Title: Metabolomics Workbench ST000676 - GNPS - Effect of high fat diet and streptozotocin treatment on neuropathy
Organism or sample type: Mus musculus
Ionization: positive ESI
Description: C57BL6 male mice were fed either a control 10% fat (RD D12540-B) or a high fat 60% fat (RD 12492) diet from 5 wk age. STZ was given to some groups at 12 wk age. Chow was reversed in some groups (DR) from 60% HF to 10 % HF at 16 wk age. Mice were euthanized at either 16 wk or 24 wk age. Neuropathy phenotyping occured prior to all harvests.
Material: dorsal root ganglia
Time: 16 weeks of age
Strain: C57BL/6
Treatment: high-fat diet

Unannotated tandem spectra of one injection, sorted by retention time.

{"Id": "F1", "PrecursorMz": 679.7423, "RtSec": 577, "mz": [88.113, 592.638, 679.742], "intensity": [11, 100, 22]}

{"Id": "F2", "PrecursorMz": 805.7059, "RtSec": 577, "mz": [59.062, 184.075, 321.208, 377.240, 407.325, 413.261, 414.272, 415.272, 525.450, 578.504, 592.644, 620.570, 689.657, 690.646, 718.752, 745.599, 745.657, 788.612], "intensity": [10, 6, 23, 8, 20, 10, 17, 6, 4, 4, 5, 8, 5, 100, 5, 73, 4, 6]}

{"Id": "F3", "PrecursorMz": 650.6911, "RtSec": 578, "mz": [59.064, 592.639, 650.692], "intensity": [11, 72, 100]}

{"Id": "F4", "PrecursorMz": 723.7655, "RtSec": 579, "mz": [132.139, 425.384, 425.404, 495.263, 551.326, 607.393, 607.419, 608.559, 625.526, 636.694, 663.452, 663.522, 664.455, 688.614, 689.639, 706.490, 706.705, 723.773], "intensity": [82, 5, 12, 17, 15, 14, 8, 5, 8, 9, 92, 5, 29, 8, 27, 23, 5, 100]}

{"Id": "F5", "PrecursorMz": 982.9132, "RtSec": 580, "mz": [504.110, 592.640, 897.711, 982.917], "intensity": [3, 100, 5, 27]}

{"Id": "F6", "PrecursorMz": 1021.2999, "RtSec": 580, "mz": [239.240, 264.262, 264.275, 401.292, 427.307, 429.316, 576.562, 576.587, 602.585, 603.594, 620.608, 1002.855, 1002.917, 1003.835, 1003.858, 1003.888, 1017.991, 1021.306], "intensity": [13, 10, 14, 14, 7, 7, 12, 10, 43, 8, 6, 39, 7, 7, 10, 23, 11, 100]}

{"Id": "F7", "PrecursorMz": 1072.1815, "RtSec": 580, "mz": [264.273, 480.548, 494.563, 495.565, 496.580, 1013.881, 1053.893, 1054.893, 1054.925, 1054.957, 1072.177], "intensity": [3, 100, 6, 4, 3, 2, 8, 8, 6, 2, 40]}

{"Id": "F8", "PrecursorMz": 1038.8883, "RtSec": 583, "mz": [264.269, 577.517, 602.583, 620.594, 1020.879, 1038.881], "intensity": [4, 2, 14, 12, 100, 53]}

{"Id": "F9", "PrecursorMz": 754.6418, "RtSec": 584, "mz": [107.089, 257.228, 264.269, 327.316, 409.377, 481.417, 495.440, 509.448, 509.471, 562.555, 574.529, 574.556, 574.591, 592.571, 605.636, 695.470, 736.724, 736.751], "intensity": [11, 19, 100, 11, 49, 13, 38, 27, 25, 30, 14, 74, 18, 58, 11, 16, 12, 12]}

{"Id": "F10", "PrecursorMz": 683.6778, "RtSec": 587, "mz": [59.062, 135.122, 311.042, 413.263, 553.342, 554.356, 563.556, 579.528, 610.410, 666.457], "intensity": [17, 4, 3, 11, 13, 9, 17, 4, 25, 100]}

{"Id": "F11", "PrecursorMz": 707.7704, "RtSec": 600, "mz": [88.115, 184.071, 284.297, 340.353, 508.582, 509.577, 606.646, 620.667, 690.724, 707.764], "intensity": [7, 3, 4, 3, 4, 6, 9, 100, 3, 60]}

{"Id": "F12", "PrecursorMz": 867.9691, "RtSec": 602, "mz": [88.113, 311.244, 523.479, 563.782, 563.799, 564.793, 564.814, 579.533, 580.518, 595.493, 611.857, 611.889, 613.894, 623.491, 623.511, 684.584, 799.686, 851.707], "intensity": [37, 22, 100, 29, 62, 59, 28, 62, 20, 20, 46, 26, 20, 21, 44, 41, 58, 30]}
